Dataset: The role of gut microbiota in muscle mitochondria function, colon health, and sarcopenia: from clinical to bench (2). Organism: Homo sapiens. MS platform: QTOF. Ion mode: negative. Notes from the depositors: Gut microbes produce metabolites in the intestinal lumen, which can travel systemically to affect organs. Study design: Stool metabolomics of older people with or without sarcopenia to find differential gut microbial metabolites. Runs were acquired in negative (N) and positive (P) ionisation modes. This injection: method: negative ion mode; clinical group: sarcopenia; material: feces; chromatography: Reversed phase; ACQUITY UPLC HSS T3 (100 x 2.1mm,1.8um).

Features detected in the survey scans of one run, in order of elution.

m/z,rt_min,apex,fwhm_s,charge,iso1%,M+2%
772.970,12.17,1.2e3,3,-,-,-
536.972,12.17,1.1e3,4,-,-,-
848.956,12.17,1.0e3,3,-,-,-
710.937,12.17,6.0e2,3,-,-,-
792.941,12.17,4.2e2,3,-,-,-
982.897,12.17,3.6e2,2,-,-,-
708.941,12.17,1.2e3,3,-,-,-
790.943,12.17,9.7e2,3,-,-,-
176.986,12.17,7.2e2,8,-,-,-
554.945,12.17,6.7e2,3,-,-,-
238.969,12.17,6.6e2,7,-,-,-
428.963,12.17,5.1e2,6,-,-,-
381.957,12.17,4.7e2,9,-,-,-
129.024,12.17,4.7e2,6,-,-,-
396.957,12.17,4.6e2,4,-,-,-
866.929,12.17,4.4e2,2,-,-,-
570.919,12.17,4.2e2,3,-,-,-
190.984,12.17,4.1e2,4,-,-,-
652.923,12.17,3.2e2,3,-,-,-
948.930,12.17,2.9e2,2,-,-,-
632.955,12.18,8.7e2,5,-,-,-
156.982,12.18,8.3e2,6,-,-,-
474.966,12.18,8.2e2,7,-,-,-
174.992,12.18,8.2e2,7,-,-,-
414.929,12.18,8.1e2,3,-,-,-
370.918,12.18,6.8e2,6,-,-,-
386.891,12.18,4.8e2,6,-,-,-
352.942,12.18,4.4e2,9,-,-,-
415.907,12.18,4.3e2,6,-,-,-
634.951,12.18,4.0e2,3,-,-,-
650.931,12.18,3.8e2,3,-,-,-
476.962,12.18,3.7e2,5,-,-,-
714.956,12.18,3.6e2,4,-,-,-
588.894,12.18,3.3e2,2,-,-,-
175.963,12.19,1.1e3,5,-,-,-
368.923,12.19,8.7e2,5,-,-,-
413.912,12.19,5.6e2,6,-,-,-
177.958,12.19,3.5e2,4,-,-,-
240.969,12.19,3.2e2,4,-,-,-
212.927,12.20,9.1e2,9,-,-,-
377.966,12.20,8.3e2,10,-,-,-
131.973,12.20,5.7e2,6,-,-,-
388.888,12.20,4.5e2,6,-,-,-
221.024,12.21,3.4e2,5,-,-,-
210.931,12.21,1.3e3,8,-,-,-
237.950,12.21,1.2e3,8,-,-,-
270.974,12.21,1.0e3,11,-,-,-
231.978,12.21,4.1e2,5,-,-,-
372.886,12.22,4.9e2,9,-,-,-
361.988,12.23,6.7e2,9,-,-,-
370.889,12.23,4.7e2,7,-,-,-
395.273,12.23,3.5e2,6,-,-,-
143.991,12.23,2.9e2,4,-,-,-
379.961,12.24,9.4e2,9,-,-,-
350.947,12.24,5.0e2,12,-,-,-
493.292,12.24,3.6e2,5,-,-,-
204.000,12.25,9.1e2,10,-,-,-
239.945,12.25,4.4e2,5,-,-,-
176.984,12.26,5.8e2,6,-,-,-
409.235,12.26,3.0e2,4,-,-,-
151.918,12.26,2.8e2,3,-,-,-
352.917,12.26,8.3e2,9,-,-,-
214.896,12.26,5.7e2,9,-,-,-
215.901,12.26,4.5e2,6,-,-,-
190.979,12.26,4.1e2,7,-,-,-
529.866,12.26,3.1e2,4,-,-,-
981.014,12.27,5.2e2,15,-,-,-
103.977,12.27,5.2e2,5,-,-,-
194.989,12.27,2.8e2,4,-,-,-
61.989,12.28,1.0e3,8,-,-,-
240.924,12.28,9.4e2,5,-,-,-
212.901,12.28,6.2e2,7,-,-,-
127.874,12.28,6.0e2,7,-,-,-
129.870,12.28,5.7e2,7,-,-,-
101.002,12.28,4.5e2,8,-,-,-
276.930,12.30,6.2e2,7,-,-,-
213.906,12.30,6.0e2,6,-,-,-
188.883,12.30,5.4e2,8,-,-,-
159.940,12.30,4.4e2,7,-,-,-
178.951,12.30,4.2e2,7,-,-,-
114.949,12.30,3.6e2,4,-,-,-
146.966,12.31,1.5e3,5,-,-,-
194.955,12.31,1.1e3,10,-,-,-
186.886,12.31,5.4e2,9,-,-,-
206.974,12.31,5.3e2,4,-,-,-
119.037,12.31,2.9e2,4,-,-,-
201.957,12.31,1.0e3,6,-,-,-
274.917,12.31,6.5e2,10,-,-,-
148.968,12.31,5.1e2,8,-,-,-
634.887,12.31,3.0e2,10,-,-,-
150.938,12.32,4.7e2,7,-,-,-
145.865,12.33,1.1e3,4,-,-,-
191.857,12.33,8.9e2,4,-,-,-
189.861,12.33,8.8e2,5,-,-,-
243.899,12.33,7.9e2,4,-,-,-
216.880,12.33,7.8e2,3,-,-,-
179.910,12.33,6.0e2,2,-,-,-
170.833,12.33,4.8e2,4,-,-,-
147.862,12.33,3.5e2,2,-,-,-
172.830,12.33,3.3e2,2,-,-,-
136.892,12.34,1.3e3,10,-,-,-
141.937,12.34,7.0e2,5,-,-,-
134.867,12.34,6.5e2,3,-,-,-
218.876,12.34,6.3e2,2,-,-,-
245.894,12.34,4.4e2,2,-,-,-
177.913,12.35,1.5e3,3,-,-,-
135.896,12.35,5.3e2,10,-,-,-
168.913,12.36,9.4e2,10,-,-,-
259.816,12.36,8.1e2,2,-,-,-
170.910,12.36,6.0e2,6,-,-,-
254.855,12.36,3.5e2,14,-,-,-
94.926,12.36,3.0e2,4,-,-,-
955.969,12.36,8.5e2,5,-,-,-
94.981,12.36,7.6e2,3,-,-,-
172.882,12.36,5.3e2,13,-,-,-
157.863,12.36,4.9e2,9,-,-,-
208.825,12.36,3.9e2,7,-,-,-
172.843,12.36,3.8e2,2,-,-,-
170.884,12.37,1.6e3,5,-,-,-
193.816,12.37,1.2e3,13,-,-,-
190.853,12.37,1.1e3,5,-,-,-
166.835,12.37,9.4e2,6,-,-,-
171.889,12.37,8.2e2,4,-,-,-
144.870,12.37,7.7e2,2,-,-,-
92.929,12.37,6.0e2,4,-,-,-
196.811,12.37,4.8e2,21,-,-,-
146.867,12.37,4.5e2,2,-,-,-
192.849,12.37,3.5e2,3,-,-,-
163.839,12.37,3.2e2,3,-,-,-
226.827,12.37,3.0e2,4,-,-,-
174.840,12.37,2.7e2,2,-,-,-
173.886,12.38,6.5e2,4,-,-,-
198.808,12.38,6.2e2,7,-,-,-
241.793,12.38,6.2e2,14,-,-,-
200.904,12.38,4.1e2,4,-,-,-
243.791,12.39,5.1e2,9,-,-,-
217.855,12.39,3.8e2,4,-,-,-
256.845,12.39,3.2e2,3,-,-,-
363.942,12.39,2.9e2,4,-,-,-
158.847,12.40,7.8e2,19,-,-,-
216.853,12.40,7.8e2,8,-,-,-
97.932,12.41,7.4e2,16,-,-,-
253.846,12.41,3.7e2,8,-,-,-
297.732,12.41,3.5e2,3,-,-,-
195.933,12.41,1.2e3,19,-,-,-
245.895,12.41,9.3e2,3,-,-,-
115.921,12.41,5.1e2,7,-,-,-
217.869,12.41,4.9e2,11,-,-,-
199.901,12.41,3.4e2,2,-,-,-
222.952,12.42,1.4e3,14,-,-,-
216.880,12.42,5.2e2,14,-,-,-
201.905,12.42,3.8e2,15,-,-,-
218.874,12.43,5.0e2,4,-,-,-
161.914,12.43,3.5e2,2,-,-,-
277.892,12.43,3.0e2,3,-,-,-
197.930,12.44,4.7e2,17,-,-,-
232.873,12.44,3.6e2,19,-,-,-
118.902,12.44,3.0e2,2,-,-,-
201.957,12.44,2.7e2,5,-,-,-
134.867,12.45,5.4e2,15,-,-,-
150.938,12.46,3.2e2,5,-,-,-
141.017,12.46,6.8e2,11,-,-,-
179.910,12.46,4.7e2,3,-,-,-
141.937,12.46,3.7e2,7,-,-,-
201.025,12.46,3.5e2,2,-,-,-
297.732,12.50,3.5e2,6,-,-,-
92.929,12.50,2.4e2,2,-,-,-
173.012,12.51,3.3e2,5,-,-,-
295.736,12.53,3.1e2,4,-,-,-
173.886,12.53,3.0e2,6,-,-,-
200.904,12.53,3.0e2,2,-,-,-
201.834,12.55,4.1e2,10,-,-,-
243.790,12.55,3.2e2,4,-,-,-
181.937,12.55,2.9e2,2,-,-,-
184.885,12.56,4.4e2,13,-,-,-
198.907,12.56,9.9e2,17,-,-,-
148.968,12.56,3.9e2,14,-,-,-
203.886,12.56,3.6e2,6,-,-,-
249.977,12.56,3.5e2,11,-,-,-
143.865,12.57,1.4e3,16,-,-,-
177.845,12.57,9.8e2,13,-,-,-
119.947,12.57,5.2e2,22,-,-,-
146.966,12.58,1.1e3,17,-,-,-
187.862,12.58,3.2e2,7,-,-,-
223.848,12.59,9.6e2,14,-,-,-
189.957,12.59,3.8e2,7,-,-,-
181.839,12.59,3.8e2,11,-,-,-
165.913,12.59,3.1e2,5,-,-,-
92.929,12.59,3.0e2,4,-,-,-
981.015,12.59,2.5e2,6,-,-,-
983.989,12.60,3.6e2,29,-,-,-
217.864,12.60,3.3e2,5,-,-,-
189.859,12.61,3.3e2,5,-,-,-
201.889,12.61,4.0e2,11,-,-,-
179.841,12.62,7.9e2,14,-,-,-
255.859,12.62,3.0e2,4,-,-,-
125.874,12.63,7.7e2,11,-,-,-
127.871,12.64,4.9e2,13,-,-,-
181.936,12.64,2.9e2,8,-,-,-
197.903,12.66,1.6e3,32,-,-,-
157.863,12.66,2.6e2,3,-,-,-
226.824,12.67,4.7e2,32,-,-,-
514.891,12.68,3.8e2,3,-,-,-
118.942,12.69,4.0e2,3,-,-,-
150.938,12.70,7.8e2,26,-,-,-
257.924,12.70,3.9e2,26,-,-,-
238.888,12.71,7.0e2,25,-,-,-
249.842,12.71,4.0e2,4,-,-,-
178.952,12.71,1.2e3,24,-,-,-
256.852,12.71,2.7e2,3,-,-,-
358.839,12.71,2.5e2,3,-,-,-
196.885,12.72,5.5e2,9,-,-,-
167.905,12.72,4.5e2,25,-,-,-
151.887,12.73,1.3e3,20,-,-,-
352.823,12.73,1.0e3,19,-,-,-
179.882,12.73,9.8e2,18,-,-,-
113.989,12.73,3.7e2,9,-,-,-
488.738,12.73,3.1e2,14,-,-,-
239.867,12.73,2.7e2,3,-,-,-
330.842,12.74,1.8e3,15,-,-,-
368.790,12.74,5.8e2,20,-,-,-
152.918,12.74,5.7e2,16,-,-,-
272.828,12.74,3.8e2,16,-,-,-
243.844,12.75,6.6e2,17,-,-,-
314.874,12.75,5.5e2,24,-,-,-
374.805,12.75,5.5e2,24,-,-,-
265.919,12.75,3.9e2,8,-,-,-
115.921,12.76,4.7e2,12,-,-,-
259.838,12.76,3.8e2,6,-,-,-
212.901,12.76,3.7e2,12,-,-,-
218.904,12.76,3.6e2,15,-,-,-
450.790,12.76,3.5e2,14,-,-,-
95.952,12.76,3.4e2,7,-,-,-
332.837,12.76,2.7e2,4,-,-,-
81.954,12.76,1.5e3,18,-,-,-
336.857,12.76,5.5e2,21,-,-,-
384.760,12.76,4.8e2,19,-,-,-
472.772,12.76,3.2e2,11,-,-,-
346.814,12.77,4.7e2,22,-,-,-
250.846,12.77,4.3e2,10,-,-,-
234.871,12.77,3.7e2,9,-,-,-
503.701,12.78,4.8e2,19,-,-,-
218.887,12.78,4.8e2,16,-,-,-
196.924,12.78,4.4e2,13,-,-,-
87.926,12.78,4.3e2,49,-,-,-
183.877,12.79,5.0e2,57,-,-,-
389.769,12.80,6.3e2,29,-,-,-
209.903,12.80,3.4e2,10,-,-,-
197.765,12.80,6.3e2,4,-,-,-
270.829,12.81,1.1e3,26,-,-,-
287.831,12.82,5.4e2,24,-,-,-
238.890,12.83,5.9e2,4,-,-,-
390.773,12.83,3.8e2,17,-,-,-
383.756,12.83,3.5e2,6,-,-,-
248.845,12.84,7.0e2,23,-,-,-
367.788,12.84,6.6e2,17,-,-,-
279.233,12.85,3.2e2,5,-,-,-
514.891,12.85,3.5e2,10,-,-,-
405.828,12.86,3.7e2,24,-,-,-
345.807,12.86,3.1e2,4,-,-,-
329.841,12.88,7.7e2,29,-,-,-
180.831,12.88,5.0e2,47,-,-,-
1036.992,12.88,2.8e2,5,-,-,-
176.837,12.90,1.8e3,49,-,-,-
245.843,12.90,4.7e2,16,-,-,-
200.945,12.90,3.9e2,29,-,-,-
95.952,12.90,3.2e2,9,-,-,-
162.893,12.90,2.4e2,4,-,-,-
983.990,12.91,2.9e2,5,-,-,-
194.889,12.93,3.1e2,5,-,-,-
203.857,12.95,5.0e2,58,-,-,-
305.881,12.95,3.2e2,3,-,-,-
172.881,12.95,3.6e2,13,-,-,-
198.808,12.96,2.6e2,3,-,-,-
247.865,12.97,3.1e2,4,-,-,-
212.900,12.98,3.2e2,7,-,-,-
100.927,12.98,2.8e2,5,-,-,-
178.962,12.99,4.9e2,6,-,-,-
198.906,13.00,3.5e2,2,-,-,-
273.826,13.01,2.7e2,3,-,-,-
227.903,13.05,1.7e3,53,-,-,-
305.797,13.05,5.0e2,60,-,-,-
955.967,13.06,3.3e2,17,-,-,-
305.880,13.06,2.8e2,3,-,-,-
221.825,13.08,5.3e2,17,-,-,-
178.962,13.09,3.4e2,10,-,-,-
181.937,13.11,3.1e2,3,-,-,-
279.233,13.12,3.8e2,20,-,-,-
186.884,13.13,3.0e2,5,-,-,-
249.843,13.14,2.9e2,7,-,-,-
305.880,13.15,3.4e2,4,-,-,-
247.866,13.15,2.9e2,14,-,-,-
188.854,13.17,5.9e2,40,-,-,-
168.912,13.19,3.7e2,13,-,-,-
291.989,13.19,3.2e2,5,-,-,-
405.828,13.19,2.5e2,5,-,-,-
204.863,13.20,3.3e2,2,-,-,-
981.015,13.25,3.4e2,29,-,-,-
185.874,13.26,3.3e2,11,-,-,-
200.945,13.30,2.8e2,7,-,-,-
181.938,13.32,2.7e2,8,-,-,-
223.822,13.33,4.2e2,37,-,-,-
117.021,13.34,2.9e2,3,-,-,-
149.917,13.34,2.3e2,3,-,-,-
238.889,13.35,3.4e2,5,-,-,-
168.913,13.35,2.9e2,5,-,-,-
279.233,13.37,4.2e2,26,-,-,-
204.864,13.39,2.5e2,6,-,-,-
247.866,13.40,2.9e2,7,-,-,-
59.015,13.41,3.5e2,11,-,-,-
257.819,13.41,3.4e2,12,-,-,-
255.820,13.41,3.3e2,3,-,-,-
267.938,13.42,3.3e2,2,-,-,-
393.892,13.42,3.1e2,2,-,-,-
180.831,13.43,3.0e2,5,-,-,-
117.020,13.44,2.8e2,5,-,-,-
141.841,13.45,3.5e2,6,-,-,-
195.906,13.46,4.2e2,40,-,-,-
270.828,13.49,3.3e2,5,-,-,-
204.864,13.52,3.2e2,3,-,-,-
143.991,13.52,2.6e2,2,-,-,-
149.917,13.54,3.1e2,11,-,-,-
157.863,13.54,4.3e2,48,-,-,-
139.873,13.54,3.3e2,8,-,-,-
192.932,13.55,3.1e2,7,-,-,-
217.861,13.55,2.6e2,7,-,-,-
273.827,13.56,3.0e2,3,-,-,-
87.926,13.62,3.5e2,8,-,-,-
194.956,13.64,3.3e2,3,-,-,-
147.946,13.64,3.0e2,6,-,-,-
255.821,13.64,3.3e2,10,-,-,-
514.891,13.64,2.9e2,3,-,-,-
1036.991,13.64,2.5e2,6,-,-,-
204.863,13.65,3.8e2,10,-,-,-
180.830,13.65,3.1e2,11,-,-,-
181.938,13.65,2.7e2,4,-,-,-
257.819,13.67,3.4e2,12,-,-,-
228.907,13.67,2.8e2,4,-,-,-
150.938,13.70,2.8e2,8,-,-,-
157.863,13.70,2.6e2,4,-,-,-
305.797,13.71,2.6e2,5,-,-,-
203.857,13.72,3.2e2,4,-,-,-
183.878,13.73,2.7e2,4,-,-,-
246.869,13.75,2.9e2,6,-,-,-
146.939,13.76,3.3e2,12,-,-,-
257.819,13.76,2.9e2,3,-,-,-
305.880,13.76,2.8e2,3,-,-,-
192.932,13.78,3.2e2,5,-,-,-
200.945,13.80,2.9e2,4,-,-,-
279.233,13.81,3.6e2,4,-,-,-
194.955,13.82,3.0e2,11,-,-,-
330.747,13.83,2.6e2,6,-,-,-
217.861,13.84,2.9e2,5,-,-,-
393.893,13.84,3.9e2,10,-,-,-
981.016,13.84,3.7e2,25,-,-,-
146.938,13.85,4.5e2,3,-,-,-
203.858,13.89,3.2e2,4,-,-,-
157.863,13.90,3.7e2,4,-,-,-
